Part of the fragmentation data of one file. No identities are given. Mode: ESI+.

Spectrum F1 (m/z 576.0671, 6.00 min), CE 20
mz,intensity
197.067,59
245.985,59
251.043,192
263.996,491
275.996,136
277.975,75
287.996,87
291.991,186
299.996,133
303.991,81
306.006,79
311.007,86
319.985,202
334.001,50
339.003,57
361.996,158
380.007,934
382.045,73
398.017,149
400.034,999
418.045,550
427.018,187

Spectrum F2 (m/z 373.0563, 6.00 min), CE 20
mz,intensity
84.045,25
130.050,999
135.048,90
152.074,68
162.022,116
179.979,53
194.031,27
196.043,25
197.047,35
197.081,46
221.989,30
226.003,74
244.013,38

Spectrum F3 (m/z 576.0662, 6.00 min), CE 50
mz,intensity
132.044,518
177.995,219
193.990,518
197.067,156
205.990,135
221.985,356
233.985,241
245.985,540
253.002,105
257.985,364
263.996,999
268.997,478
272.000,178
273.980,138
275.995,346
285.979,110
287.008,351
311.007,209
357.029,180
372.039,203
382.023,144
400.034,382

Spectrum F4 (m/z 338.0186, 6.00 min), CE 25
mz,intensity
114.066,82
162.055,26
199.097,26
226.949,22
253.002,999
258.113,58
268.997,688
271.013,640
287.008,488
293.992,44
296.992,637
315.003,467

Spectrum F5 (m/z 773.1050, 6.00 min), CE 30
mz,intensity
206.013,55
215.997,56
224.023,107
234.007,84
248.023,95
260.022,115
274.002,56
276.018,423
278.033,53
284.023,146
285.969,51
294.028,134
302.034,52
303.982,113
304.013,752
322.024,470
328.013,145
346.024,158
364.034,397
382.045,999
400.055,95
497.087,79

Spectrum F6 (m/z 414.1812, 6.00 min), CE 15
mz,intensity
122.071,5
238.108,14
414.181,999

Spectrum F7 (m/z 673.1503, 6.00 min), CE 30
mz,intensity
132.045,24
172.037,999
188.071,25
199.022,58
232.047,38
244.047,30
250.057,23
260.041,74
262.057,22
264.036,53
268.046,22
284.042,42
288.036,40
290.052,25
321.073,102
330.046,50
339.084,77
348.070,672
366.068,56

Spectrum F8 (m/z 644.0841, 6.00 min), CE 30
mz,intensity
188.002,102
206.013,462
224.023,776
227.079,185
242.033,98
269.974,126
271.035,158
287.985,270
289.045,106
327.039,71
341.056,334
345.051,133
350.992,118
359.066,233
368.066,119
384.061,616
386.077,578
402.072,999
404.089,151
431.074,71
449.084,92
466.034,89

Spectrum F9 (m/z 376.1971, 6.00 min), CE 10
mz,intensity
107.049,7
212.038,8
376.197,999

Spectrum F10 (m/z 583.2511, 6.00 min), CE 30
mz,intensity
130.065,29
132.044,31
146.060,29
148.112,46
166.122,91
172.037,201
178.229,35
188.071,999
205.097,395
263.995,49
272.003,30
277.027,169
310.176,22
342.009,27
348.069,104
370.052,102
390.054,34
397.038,120
408.065,20

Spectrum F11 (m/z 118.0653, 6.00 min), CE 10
mz,intensity
91.054,13
118.065,999

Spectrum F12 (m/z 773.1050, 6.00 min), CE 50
mz,intensity
132.044,93
144.981,148
155.001,70
162.992,83
168.981,63
170.997,81
173.012,89
178.226,208
188.002,104
206.013,647
215.997,570
224.023,999
234.007,543
236.022,65
248.023,403
252.018,154
260.024,69
266.033,139
276.018,710
288.017,83
294.028,239
468.540,60

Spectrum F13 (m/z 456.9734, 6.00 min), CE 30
mz,intensity
168.958,40
200.984,594
218.995,140
239.000,61
241.987,64
242.995,609
243.998,40
248.969,52
251.000,48
254.995,179
266.995,60
270.990,109
273.005,58
278.995,999
279.998,86
282.990,72
297.006,298
298.985,47
322.985,41
340.996,65
359.006,178
377.081,73

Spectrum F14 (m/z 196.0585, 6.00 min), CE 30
mz,intensity
113.963,21
121.027,999

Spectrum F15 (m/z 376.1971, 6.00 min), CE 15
mz,intensity
107.049,8
212.038,5
239.092,19
281.102,9
376.197,999

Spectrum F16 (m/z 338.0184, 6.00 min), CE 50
mz,intensity
113.964,193
140.975,55
155.986,50
170.985,46
181.072,57
195.051,83
197.067,56
197.996,114
209.960,58
211.975,82
213.991,182
222.991,46
225.991,55
238.986,60
241.002,131
241.986,85
250.986,124
253.002,170
266.981,117
268.997,999
271.013,138
287.007,537

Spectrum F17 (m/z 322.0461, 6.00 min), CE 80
mz,intensity
56.965,999
67.029,53
74.976,28
84.960,683
97.992,49
102.970,174
120.981,74
186.019,60
204.029,58

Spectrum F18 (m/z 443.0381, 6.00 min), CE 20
mz,intensity
205.098,73
205.973,55
223.999,120
265.995,46
266.993,487
267.006,313
267.121,67
278.994,156
280.973,49
285.016,245
293.990,157
294.989,311
297.005,47
302.995,123
306.989,129
318.989,47
321.005,65
322.984,146
324.999,64
364.995,118
383.005,999
401.016,246

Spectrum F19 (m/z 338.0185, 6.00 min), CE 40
mz,intensity
114.066,32
197.996,22
213.991,45
225.007,28
241.002,42
250.986,61
253.002,522
258.112,35
266.981,34
268.997,999
271.013,346
287.007,600
296.017,23

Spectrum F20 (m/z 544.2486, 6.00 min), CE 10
mz,intensity
148.112,40
166.123,999
544.248,151

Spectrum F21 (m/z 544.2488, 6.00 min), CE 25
mz,intensity
148.112,416
166.123,999

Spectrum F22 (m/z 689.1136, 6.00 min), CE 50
mz,intensity
56.964,74
126.969,63
128.985,66
144.980,196
162.990,126
173.011,82
178.017,86
180.032,87
188.001,105
203.996,72
206.012,734
208.027,61
215.996,492
224.022,999
234.007,416
236.022,67
242.033,92
248.022,239
252.017,122
266.033,86
276.017,356
294.028,108

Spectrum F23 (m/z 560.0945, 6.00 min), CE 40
mz,intensity
144.981,104
155.002,57
162.992,74
173.012,80
188.002,88
188.071,184
203.997,65
206.013,612
215.997,528
224.023,999
234.008,480
242.034,89
248.023,344
252.018,146
260.023,83
266.034,130
271.035,105
276.018,821
284.023,85
288.018,57
294.029,261
304.013,89

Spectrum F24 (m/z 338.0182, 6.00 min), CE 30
mz,intensity
84.960,27
97.028,38
162.055,27
181.072,533
226.014,23
244.024,38
247.083,93
250.986,22
251.994,123
253.002,999
254.006,71
254.981,23
267.989,58
268.997,850
270.001,60
271.012,523
272.016,35
272.992,23
287.007,440
288.010,30
296.991,132
315.002,77

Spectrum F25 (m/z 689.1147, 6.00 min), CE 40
mz,intensity
173.012,53
188.002,53
206.013,364
215.997,316
224.023,583
234.008,307
242.034,51
248.023,319
252.018,119
260.023,149
266.034,124
274.003,51
276.018,999
278.034,57
284.023,184
288.018,76
294.029,286
300.018,57
302.034,88
304.013,272
322.024,172
382.045,61

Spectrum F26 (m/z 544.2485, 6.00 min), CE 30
mz,intensity
148.112,891
166.123,999

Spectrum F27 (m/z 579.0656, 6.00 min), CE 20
mz,intensity
265.996,56
266.994,406
278.994,119
280.973,47
294.989,219
302.994,94
306.989,84
309.005,37
321.005,53
322.984,102
325.000,47
337.000,46
352.994,44
364.995,92
382.045,71
383.005,999
401.016,259
403.033,282
421.043,494
430.018,73
446.039,35
448.028,38

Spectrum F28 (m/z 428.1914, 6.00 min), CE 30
mz,intensity
58.064,26
123.043,89
191.106,999
192.109,83
234.042,22
234.148,27
239.971,34
252.159,24
270.990,44
367.138,287
368.142,42
410.181,48

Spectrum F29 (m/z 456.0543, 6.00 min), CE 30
mz,intensity
217.065,27
224.023,36
243.044,171
261.055,999
269.974,25
279.065,143
287.985,50
347.071,22
376.097,127
411.033,31

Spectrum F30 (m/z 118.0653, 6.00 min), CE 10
mz,intensity
91.054,13
118.065,999

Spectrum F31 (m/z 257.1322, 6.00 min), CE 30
mz,intensity
86.060,999
171.033,41
189.044,40

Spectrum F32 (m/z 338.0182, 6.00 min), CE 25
mz,intensity
97.028,41
142.938,26
162.055,24
181.072,558
244.024,27
247.082,128
251.994,143
253.002,999
254.007,80
267.989,65
268.997,664
269.019,36
270.003,52
271.012,507
272.017,39
287.007,359
287.029,46
288.010,24
295.983,31
296.991,457
297.994,36
315.002,266

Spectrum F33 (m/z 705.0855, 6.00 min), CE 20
mz,intensity
263.996,101
275.996,37
287.996,20
291.991,45
299.996,25
306.006,26
319.986,64
353.022,243
361.996,51
380.007,999
398.017,239
529.053,167

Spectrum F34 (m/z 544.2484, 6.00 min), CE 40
mz,intensity
148.112,999
166.123,270

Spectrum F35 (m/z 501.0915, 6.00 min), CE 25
mz,intensity
171.032,36
197.011,62
203.022,37
215.022,418
227.022,48
233.032,168
245.032,32
255.017,34
257.032,107
273.027,32
281.069,130
283.012,58
285.027,31
293.032,74
299.079,82
301.022,44
313.022,93
324.905,44
325.059,999
326.062,87
343.069,220
373.044,84

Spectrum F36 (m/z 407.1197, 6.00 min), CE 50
mz,intensity
85.028,488
148.042,248
148.075,648
164.070,281
176.070,351
178.050,244
187.050,297
191.081,533
192.065,997
202.073,290
217.097,511
219.076,999
243.076,953
247.071,561
252.086,578
261.087,268
267.989,301
271.072,287
272.066,425
286.082,257
289.082,389
290.077,261

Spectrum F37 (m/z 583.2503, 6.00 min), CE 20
mz,intensity
188.071,407
205.097,999
277.027,57
310.177,42
348.069,194
370.052,60
380.007,41
390.055,40
408.064,140

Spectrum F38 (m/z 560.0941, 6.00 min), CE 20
mz,intensity
224.023,73
234.008,48
248.023,70
260.023,132
274.003,50
276.018,381
278.034,78
284.023,140
294.029,173
302.034,98
304.013,660
306.029,42
322.024,639
328.013,147
346.024,220
364.034,421
369.036,91
382.045,999
384.062,61
400.056,137
402.073,187
560.094,133

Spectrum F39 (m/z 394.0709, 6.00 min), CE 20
mz,intensity
207.007,56
215.011,66
216.020,41
217.027,997
218.012,27
218.025,54
218.035,27
225.017,31
233.022,52
235.038,305
245.033,44
261.017,211
262.025,999
279.028,271
280.036,90
294.014,37
333.053,162
350.081,26
366.098,33
376.126,24
394.069,495

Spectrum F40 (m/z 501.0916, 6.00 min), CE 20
mz,intensity
197.011,23
215.022,95
233.032,53
257.032,63
281.069,40
283.012,33
293.033,61
299.079,31
301.022,34
313.022,78
324.905,45
325.059,999
326.062,89
337.022,34
343.069,265
355.033,54
373.044,224
391.054,27
501.092,79

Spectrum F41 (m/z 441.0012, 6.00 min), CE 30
mz,intensity
152.986,36
167.001,50
170.996,130
172.943,28
185.012,292
189.007,94
203.022,284
227.023,252
245.033,87
246.958,35
250.953,79
255.017,119
264.969,508
268.964,78
273.028,54
282.979,999
283.012,90
283.983,49
300.990,141
301.021,39
312.954,62
330.964,70

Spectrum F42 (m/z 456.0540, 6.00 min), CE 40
mz,intensity
132.081,25
174.023,26
192.033,37
206.013,88
215.049,38
217.065,260
224.023,143
233.004,34
235.076,55
243.044,201
261.055,999
269.975,27
279.065,138
287.985,47

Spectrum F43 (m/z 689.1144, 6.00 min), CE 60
mz,intensity
56.965,107
84.960,81
126.970,105
128.986,79
144.981,314
162.992,247
173.012,58
178.018,205
180.033,209
188.002,85
196.028,102
198.044,123
206.013,638
208.028,84
215.997,311
224.023,999
234.007,278
236.023,59
242.034,81
248.023,101
252.018,80
276.018,72

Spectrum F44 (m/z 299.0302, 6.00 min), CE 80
mz,intensity
56.965,999
67.029,59
74.975,27
79.054,44
81.070,45
84.960,582
90.948,22
91.054,26
95.049,32
97.991,26
102.970,139
120.981,68
186.018,36
204.029,25

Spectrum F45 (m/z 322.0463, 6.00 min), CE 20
mz,intensity
84.960,72
102.971,25
256.025,162
271.035,44
274.035,29
281.020,62
289.046,403
299.030,679
317.041,999
322.046,33

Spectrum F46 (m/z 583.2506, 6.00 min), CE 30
mz,intensity
130.065,26
172.037,99
188.071,999
205.098,344
213.124,27
263.996,38
277.027,140
310.177,55
348.070,50
370.052,42
397.039,88

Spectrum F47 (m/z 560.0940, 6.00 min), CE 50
mz,intensity
126.970,93
128.986,63
144.981,254
162.992,191
173.012,71
178.018,114
180.033,99
186.992,60
188.002,111
188.071,60
203.997,60
206.013,659
215.997,428
224.023,999
234.008,363
236.023,61
242.034,100
248.023,153
252.018,98
266.034,65
271.035,133
276.018,169

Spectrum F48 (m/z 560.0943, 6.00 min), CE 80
mz,intensity
56.965,799
83.976,75
84.960,512
98.975,90
102.970,124
110.976,115
116.986,87
126.970,224
128.986,160
144.981,683
146.996,87
160.007,205
162.023,85
162.992,531
178.018,999
180.033,854
196.028,488
198.044,436
206.012,281
208.028,81
224.023,425
271.035,79

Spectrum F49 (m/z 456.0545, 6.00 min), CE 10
mz,intensity
376.097,999
394.108,48
456.054,551

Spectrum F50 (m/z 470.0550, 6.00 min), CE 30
mz,intensity
114.066,48
171.033,119
189.044,78
197.012,101
213.055,257
214.965,50
215.023,724
231.066,146
233.034,171
239.060,65
257.045,999
257.069,119
275.033,48
275.056,208
275.081,70
286.075,161
293.993,61
294.134,64
304.086,63
330.065,732
348.077,79

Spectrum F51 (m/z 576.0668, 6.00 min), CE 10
mz,intensity
167.107,42
185.117,67
197.067,83
205.097,58
380.007,999
398.017,121
400.034,492
409.008,32
418.045,276
427.018,248
497.088,72
576.066,855

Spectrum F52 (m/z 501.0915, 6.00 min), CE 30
mz,intensity
171.032,192
185.011,98
189.042,131
197.011,139
203.022,149
215.022,999
227.022,137
233.032,371
245.032,82
249.043,43
255.017,70
257.032,113
273.027,64
281.069,230
283.012,63
285.027,54
293.032,64
299.079,120
313.022,70
325.059,724
326.062,62
343.069,131

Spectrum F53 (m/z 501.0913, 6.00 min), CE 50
mz,intensity
56.964,107
144.980,30
153.021,167
157.016,69
167.001,63
171.032,999
172.035,38
175.027,54
185.011,393
189.043,563
197.011,53
203.022,434
207.053,38
215.022,240
221.032,41
227.022,52
233.033,72

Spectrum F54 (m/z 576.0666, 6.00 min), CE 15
mz,intensity
167.107,35
185.117,40
197.067,68
205.097,46
263.995,129
275.995,40
277.975,35
287.996,37
291.990,39
299.995,38
306.005,29
311.007,27
319.986,44
361.995,56
380.006,999
398.016,158
400.034,650
418.044,287
427.018,251
442.045,30
497.086,44
576.066,143

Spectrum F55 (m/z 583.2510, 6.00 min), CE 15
mz,intensity
166.123,119
188.071,157
205.097,999
257.981,58
277.027,33
314.013,36
348.069,595
349.073,34
370.004,52
370.051,173
380.006,47
388.015,46
408.064,150
450.047,29

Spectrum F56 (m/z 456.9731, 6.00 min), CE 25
mz,intensity
200.984,373
218.995,80
238.999,39
241.987,49
242.995,575
243.998,38
248.969,37
254.995,180
256.974,42
266.995,66
270.990,126
273.005,102
278.995,999
279.998,92
281.149,49
282.990,76
297.005,346
298.985,80
322.984,106
340.995,140
359.006,711
360.008,79

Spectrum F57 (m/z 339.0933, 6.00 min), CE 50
mz,intensity
56.964,43
84.959,46
85.028,77
97.028,58
121.064,37
122.060,36
124.050,300
134.096,25
142.061,125
146.096,30
154.061,73
162.055,105
162.066,90
163.060,24
164.070,218
166.061,21
180.076,85
181.072,999
182.075,41
190.061,96
202.061,53

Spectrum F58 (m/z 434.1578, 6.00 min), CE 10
mz,intensity
258.125,10
360.085,8
378.095,19
393.016,8
393.072,16
411.028,8
411.082,10
434.158,999

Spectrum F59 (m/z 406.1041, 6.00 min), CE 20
mz,intensity
151.085,7
171.075,28
191.022,9
230.080,7
230.117,140
231.120,6
233.032,8
236.034,9
259.012,7
277.022,8
319.032,7
354.932,5
360.099,9
382.997,6
406.104,999

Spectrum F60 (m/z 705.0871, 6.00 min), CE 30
mz,intensity
221.985,71
245.985,209
257.985,64
260.001,77
263.996,999
272.000,77
275.996,272
277.975,102
287.996,99
291.991,307
299.996,171
303.991,140
306.006,106
315.991,63
319.985,246
322.001,52
334.001,70
335.012,209
352.013,59
353.022,351
361.996,207
380.007,472

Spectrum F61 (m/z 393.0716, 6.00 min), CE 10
mz,intensity
61.038,6
189.042,8
196.058,19
197.012,8
197.066,192
215.022,104
218.153,8
233.032,72
341.040,6
349.081,67
350.996,6
352.009,6
352.058,8
367.092,113
368.095,9
369.005,7
369.036,21
370.039,6
370.068,11
370.958,8
385.103,12
393.072,999

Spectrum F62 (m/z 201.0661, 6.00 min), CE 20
mz,intensity
131.975,9
132.970,6
155.975,6
158.988,30
159.969,6
177.957,7
177.995,6
178.018,24
196.029,14
201.066,999

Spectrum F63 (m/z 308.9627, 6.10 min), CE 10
mz,intensity
68.091,22
113.964,50
115.075,37
132.045,21
169.134,54
178.227,45
179.055,24
193.990,47
201.011,30
203.974,60
205.990,114
217.006,556
221.985,28
224.031,31
245.001,999
247.016,141
263.011,65
267.967,27
268.021,75
292.864,21
308.964,222

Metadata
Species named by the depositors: Homo sapiens
Dataset: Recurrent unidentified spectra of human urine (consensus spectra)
